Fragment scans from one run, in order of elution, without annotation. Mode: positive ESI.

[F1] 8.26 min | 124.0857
83.0570 (8), 124.0863 (100)

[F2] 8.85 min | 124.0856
81.0441 (4), 83.0610 (4), 106.0640 (4), 109.0653 (4), 124.0864 (100)

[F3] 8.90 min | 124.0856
83.0576 (7), 84.0682 (3), 107.0596 (2), 124.0843 (100)

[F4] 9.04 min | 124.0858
83.0592 (8), 124.0852 (100)

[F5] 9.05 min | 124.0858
107.0589 (4), 108.0670 (9), 124.0859 (100)

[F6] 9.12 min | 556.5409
95.0840 (5), 254.2559 (4), 266.2895 (13), 284.2976 (18), 285.3075 (8), 302.3089 (11), 520.5143 (20), 521.5041 (5), 538.5331 (100), 539.5334 (35), 540.5364 (5), 556.5435 (38)

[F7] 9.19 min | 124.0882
79.0528 (4), 82.9317 (3), 107.0616 (5), 124.0884 (100)

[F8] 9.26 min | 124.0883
74.9403 (1), 83.0600 (3), 84.0558 (2), 124.0882 (100)

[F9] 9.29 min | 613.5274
157.1241 (2), 250.0954 (1), 253.2918 (1), 264.1520 (1), 291.2253 (1), 303.2368 (1), 304.1284 (1), 311.2971 (1), 313.3046 (1), 333.2883 (1), 370.8042 (1), 409.1843 (1), 453.3765 (1), 475.3305 (1), 476.3397 (1), 532.2591 (1), 607.2941 (1), 610.3670 (1), 610.4963 (1), 611.3078 (1), 611.3610 (1), 613.5277 (100)

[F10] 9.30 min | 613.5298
93.0411 (1), 139.0772 (1), 144.1135 (1), 153.1309 (1), 183.0620 (1), 188.0517 (1), 203.1210 (2), 237.9615 (1), 248.2489 (2), 265.2534 (1), 284.8184 (1), 298.0406 (2), 304.2176 (1), 333.2867 (3), 353.1229 (1), 379.3187 (1), 426.2498 (1), 429.0073 (1), 507.4843 (1), 564.5670 (1), 610.3442 (1), 613.5276 (100)

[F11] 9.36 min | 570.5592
95.0835 (5), 254.2871 (6), 266.2844 (13), 284.3004 (28), 286.2821 (5), 302.2823 (5), 302.3118 (9), 310.2818 (4), 534.5311 (17), 552.5445 (100), 552.6028 (4), 553.5498 (27), 554.5455 (5), 570.5560 (75)

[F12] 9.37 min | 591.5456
83.0849 (6), 95.0843 (5), 109.1039 (6), 121.1026 (10), 135.1179 (9), 165.1655 (4), 169.1556 (5), 177.1612 (5), 246.2342 (4), 247.2435 (17), 248.2555 (7), 263.2458 (5), 265.2553 (67), 266.2558 (11), 311.2991 (100), 312.3026 (23), 313.3051 (5), 587.5125 (9), 587.5484 (4), 588.5186 (16), 589.4056 (8), 589.5370 (5)

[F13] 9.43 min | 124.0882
83.0601 (10), 106.0670 (4), 107.0658 (4), 124.0864 (100)

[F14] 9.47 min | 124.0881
83.0602 (3), 107.0618 (3), 124.0873 (100)

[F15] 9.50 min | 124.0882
107.0592 (2), 124.0883 (100)

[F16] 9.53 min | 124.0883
83.0584 (4), 84.0440 (3), 107.0599 (2), 124.0881 (100)

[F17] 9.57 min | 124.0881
83.0616 (6), 84.0530 (5), 124.0889 (100)

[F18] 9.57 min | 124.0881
83.0605 (7), 97.0771 (2), 109.0751 (4), 124.0876 (100)

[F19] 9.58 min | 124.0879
83.0613 (6), 118.0945 (2), 124.0869 (100)

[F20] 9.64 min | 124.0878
83.0607 (18), 84.0571 (7), 124.0873 (100)

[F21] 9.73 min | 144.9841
85.0356 (6), 121.9667 (100), 123.9640 (16), 131.9683 (9), 133.9603 (5), 144.9815 (17)

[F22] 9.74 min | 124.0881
83.0600 (10), 107.0604 (4), 124.0886 (100)

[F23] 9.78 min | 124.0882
83.0595 (11), 121.9662 (2), 124.0876 (100)

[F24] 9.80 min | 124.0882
83.0615 (4), 124.0879 (100)

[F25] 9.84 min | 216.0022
87.9771 (78), 148.1128 (16), 173.9620 (6), 173.9901 (100), 174.9896 (12), 202.1068 (13), 216.0000 (19)

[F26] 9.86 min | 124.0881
83.0604 (10), 124.0880 (100)

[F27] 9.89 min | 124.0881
83.0601 (2), 124.0890 (100)

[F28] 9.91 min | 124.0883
83.0614 (12), 107.0590 (4), 124.0885 (100)

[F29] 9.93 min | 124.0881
83.0617 (7), 84.0573 (4), 107.0575 (2), 108.0677 (3), 124.0891 (100)

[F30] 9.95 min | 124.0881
83.0607 (8), 107.0671 (2), 124.0873 (100)

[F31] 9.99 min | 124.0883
83.0602 (7), 124.0878 (100)

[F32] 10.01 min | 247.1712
83.0626 (10), 124.0878 (100), 125.0886 (12), 147.1131 (5), 148.0820 (13), 165.1100 (19), 175.1231 (5), 188.1218 (5), 206.1442 (6), 207.1574 (6)

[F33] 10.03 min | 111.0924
79.9984 (10), 88.0040 (24), 90.0026 (11), 93.0398 (5), 94.0576 (7), 97.0116 (100), 98.0064 (48), 99.9480 (6), 102.9529 (7), 106.0150 (64), 106.8505 (4), 107.0118 (15), 109.0219 (15), 111.0929 (39)

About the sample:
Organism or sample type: Homo sapiens
Acquired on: maXis
Study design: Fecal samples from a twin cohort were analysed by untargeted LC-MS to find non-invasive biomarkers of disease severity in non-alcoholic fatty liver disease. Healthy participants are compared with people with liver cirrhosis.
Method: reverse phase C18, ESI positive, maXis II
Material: feces
Extract: methanol-water (1:1)
Clinical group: healthy
Data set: twin study
